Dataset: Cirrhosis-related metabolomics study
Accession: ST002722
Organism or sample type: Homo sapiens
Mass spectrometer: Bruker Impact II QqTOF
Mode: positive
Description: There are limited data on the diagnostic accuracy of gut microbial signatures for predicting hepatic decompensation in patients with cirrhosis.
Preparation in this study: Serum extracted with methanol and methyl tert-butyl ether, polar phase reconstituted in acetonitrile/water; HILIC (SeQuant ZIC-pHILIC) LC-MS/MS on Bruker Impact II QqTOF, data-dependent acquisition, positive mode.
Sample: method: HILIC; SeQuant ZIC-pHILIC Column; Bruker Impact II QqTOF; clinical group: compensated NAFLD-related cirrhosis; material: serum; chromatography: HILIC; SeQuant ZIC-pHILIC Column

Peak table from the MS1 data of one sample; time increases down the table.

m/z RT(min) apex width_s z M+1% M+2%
241.011 28.66 5.1e2 11 - - -
104.075 28.66 7.1e2 12 - - -
522.964 28.69 5.4e2 7 - - -
72.084 28.71 7.0e2 16 - - -
297.249 28.72 4.6e2 2 - - -
126.060 28.74 4.9e2 4 - - -
760.585 28.74 3.9e2 4 - - -
522.955 28.75 6.7e2 6 - - -
265.010 28.75 5.9e2 4 - - -
86.101 28.76 7.3e2 17 - - -
146.086 28.76 4.6e2 2 - - -
269.217 28.78 5.9e2 10 - - -
200.170 28.78 5.9e2 5 - - -
268.021 28.78 5.2e2 5 - - -
758.585 28.81 5.6e2 5 - - -
297.284 28.84 7.8e2 11 - - -
79.079 28.85 8.2e2 5 - - -
393.247 28.86 6.6e2 30 - - -
297.250 28.87 5.3e2 7 - - -
164.976 28.89 1.3e3 17 - - -
90.059 28.90 6.7e2 13 - - -
255.238 28.91 4.3e2 5 - - -
387.947 28.92 7.7e2 17 - - -
241.011 28.92 5.7e2 5 - - -
522.956 28.93 5.5e2 4 - - -
111.061 28.93 4.8e2 3 - - -
409.929 28.94 4.2e2 5 - - -
663.463 28.94 6.9e2 20 - - -
411.259 28.94 6.5e2 12 - - -
166.972 28.96 8.6e2 12 - - -
229.205 28.96 6.4e2 10 - - -
428.287 29.00 5.6e2 14 - - -
126.059 29.00 5.0e2 5 - - -
122.101 29.04 6.3e2 8 - - -
758.581 29.08 7.3e2 26 - - -
128.075 29.08 4.4e2 4 - - -
294.958 29.12 1.1e3 52 - - -
149.029 29.12 5.8e2 25 - - -
681.488 29.13 5.7e2 7 - - -
172.138 29.13 4.8e2 4 - - -
195.128 29.14 5.3e2 12 - - -
411.258 29.14 5.1e2 11 - - -
297.251 29.15 5.8e2 10 - - -
786.610 29.15 4.4e2 9 - - -
90.059 29.17 7.2e2 12 - - -
663.460 29.17 5.0e2 11 - - -
681.494 29.18 9.4e2 38 - - -
663.466 29.18 7.5e2 14 - - -
496.349 29.18 6.9e2 58 - - -
269.217 29.18 4.8e2 4 - - -
241.224 29.19 4.4e2 3 - - -
544.942 29.22 3.6e2 6 - - -
359.323 29.23 4.9e2 5 - - -
325.318 29.24 6.2e2 11 - - -
283.267 29.26 9.2e2 8 - - -
211.175 29.26 4.6e2 9 - - -
297.286 29.29 1.0e3 81 - - -
269.219 29.29 4.1e2 2 - - -
151.103 29.34 5.5e2 15 - - -
297.248 29.36 6.1e2 4 - - -
758.586 29.36 5.5e2 6 - - -
255.236 29.36 5.1e2 3 - - -
200.170 29.36 4.7e2 8 - - -
155.113 29.36 4.1e2 6 - - -
107.971 29.37 7.2e2 34 - - -
205.091 29.37 5.1e2 3 - - -
522.958 29.39 9.4e2 49 - - -
325.316 29.41 7.4e2 5 - - -
117.108 29.41 5.7e2 8 - - -
311.303 29.42 1.1e3 7 - - -
229.204 29.44 5.9e2 7 - - -
368.074 29.44 4.3e2 5 - - -
393.249 29.44 4.1e2 4 - - -
84.085 29.45 6.9e2 6 - - -
269.256 29.45 6.6e2 9 - - -
663.463 29.45 5.7e2 7 - - -
268.021 29.48 7.8e2 44 - - -
128.075 29.49 5.4e2 16 - - -
297.249 29.49 5.7e2 5 - - -
211.176 29.49 3.6e2 3 - - -
325.320 29.51 9.4e2 5 - - -
172.139 29.51 4.7e2 9 - - -
544.940 29.54 3.9e2 3 - - -
283.270 29.55 1.1e3 47 - - -
104.075 29.55 7.3e2 34 - - -
200.171 29.56 5.4e2 5 - - -
663.462 29.58 6.7e2 6 - - -
146.087 29.58 4.2e2 5 - - -
250.184 29.59 5.8e2 4 - - -
433.245 29.60 4.4e2 5 - - -
255.238 29.61 6.7e2 17 - - -
195.128 29.61 5.5e2 5 - - -
758.580 29.62 7.0e2 26 - - -
325.317 29.63 7.3e2 42 - - -
211.176 29.63 5.1e2 25 - - -
117.096 29.63 5.0e2 6 - - -
416.223 29.63 6.3e2 16 - - -
272.976 29.65 2.3e3 124 - - -
121.127 29.65 1.2e3 14 - - -
311.302 29.65 1.1e3 47 - - -
149.028 29.65 8.4e2 26 - - -
135.107 29.66 5.4e2 12 - - -
269.254 29.72 9.9e2 49 - - -
229.205 29.72 6.6e2 30 - - -
146.088 29.75 4.5e2 5 - - -
103.116 29.76 1.0e3 31 - - -
111.060 29.76 7.3e2 16 - - -
420.335 29.76 3.8e2 11 - - -
433.247 29.80 5.1e2 9 - - -
269.218 29.80 4.8e2 5 - - -
403.102 29.81 5.0e2 7 - - -
272.976 29.82 2.3e3 124 - - -
107.971 29.82 6.5e2 27 - - -
664.466 29.82 5.7e2 5 - - -
171.107 29.83 4.1e2 10 - - -
117.108 29.85 5.4e2 5 - - -
297.250 29.91 8.2e2 18 - - -
172.139 29.91 5.7e2 10 - - -
345.213 29.91 4.9e2 14 - - -
297.247 29.92 5.2e2 4 - - -
205.092 29.93 7.1e2 8 - - -
213.156 29.93 3.7e2 7 - - -
681.488 29.95 9.1e2 6 - - -
163.139 29.95 5.3e2 5 - - -
210.094 29.95 5.3e2 4 - - -
126.059 29.95 5.0e2 5 - - -
268.020 29.99 6.8e2 17 - - -
359.323 29.99 6.1e2 4 - - -
151.102 30.02 6.1e2 25 - - -
136.067 30.02 5.9e2 7 - - -
329.217 30.02 5.2e2 6 - - -
195.129 30.03 7.8e2 23 - - -
758.571 30.03 6.2e2 5 - - -
339.336 30.03 5.1e2 7 - - -
522.959 30.03 9.2e2 43 - - -
212.101 30.05 6.0e2 8 - - -
664.465 30.07 5.4e2 7 - - -
211.175 30.09 6.5e2 36 - - -
241.225 30.09 5.1e2 8 - - -
147.120 30.09 3.8e2 5 - - -
663.464 30.11 1.1e3 20 - - -
107.971 30.11 6.1e2 7 - - -
145.139 30.11 5.2e2 8 - - -
144.107 30.11 5.1e2 9 - - -
229.204 30.12 6.8e2 15 - - -
331.292 30.12 5.5e2 12 - - -
146.086 30.19 7.5e2 8 - - -
91.059 30.19 5.2e2 7 - - -
420.338 30.19 6.4e2 22 - - -
130.091 30.19 5.3e2 12 - - -
210.093 30.20 5.0e2 7 - - -
205.093 30.24 6.2e2 17 - - -
255.239 30.24 6.3e2 12 - - -
171.108 30.24 5.2e2 12 - - -
168.079 30.24 4.4e2 7 - - -
145.139 30.26 5.7e2 9 - - -
251.193 30.26 4.2e2 10 - - -
758.582 30.28 5.9e2 32 - - -
282.105 30.30 4.7e2 6 - - -
241.010 30.30 1.4e3 178 - - -
135.107 30.31 8.7e2 49 - - -
269.218 30.31 6.3e2 20 - - -
130.092 30.31 4.4e2 5 - - -
269.255 30.33 6.6e2 55 - - -
340.044 30.33 5.9e2 8 - - -
172.139 30.36 6.0e2 10 - - -
213.154 30.41 5.0e2 11 - - -
155.112 30.41 4.4e2 19 - - -
420.335 30.42 7.4e2 8 - - -
241.186 30.42 4.6e2 11 - - -
628.384 30.44 5.9e2 29 - - -
119.094 30.47 5.3e2 9 - - -
664.466 30.47 4.7e2 11 - - -
123.060 30.48 5.7e2 26 - - -
325.317 30.51 6.5e2 18 - - -
433.250 30.54 6.5e2 85 - - -
339.352 30.54 5.1e2 14 - - -
251.994 30.54 4.9e2 10 - - -
200.171 30.55 6.2e2 22 - - -
653.083 30.55 3.7e2 11 - - -
282.108 30.60 7.2e2 9 - - -
213.154 30.60 6.6e2 13 - - -
229.206 30.60 6.5e2 27 - - -
126.060 30.60 6.3e2 44 - - -
297.286 30.62 8.8e2 44 - - -
145.139 30.63 8.0e2 32 - - -
420.339 30.63 6.0e2 16 - - -
663.464 30.66 9.5e2 30 - - -
141.118 30.69 4.7e2 14 - - -
340.045 30.71 5.8e2 15 - - -
331.288 30.71 5.0e2 7 - - -
119.092 30.71 4.4e2 6 - - -
132.126 30.71 3.6e2 11 - - -
403.102 30.72 9.0e2 24 - - -
171.108 30.73 6.2e2 11 - - -
227.207 30.77 6.9e2 10 - - -
329.220 30.77 5.8e2 16 - - -
191.170 30.78 2.2e3 92 - - -
696.936 30.78 7.8e2 36 - - -
109.081 30.78 7.7e2 17 - - -
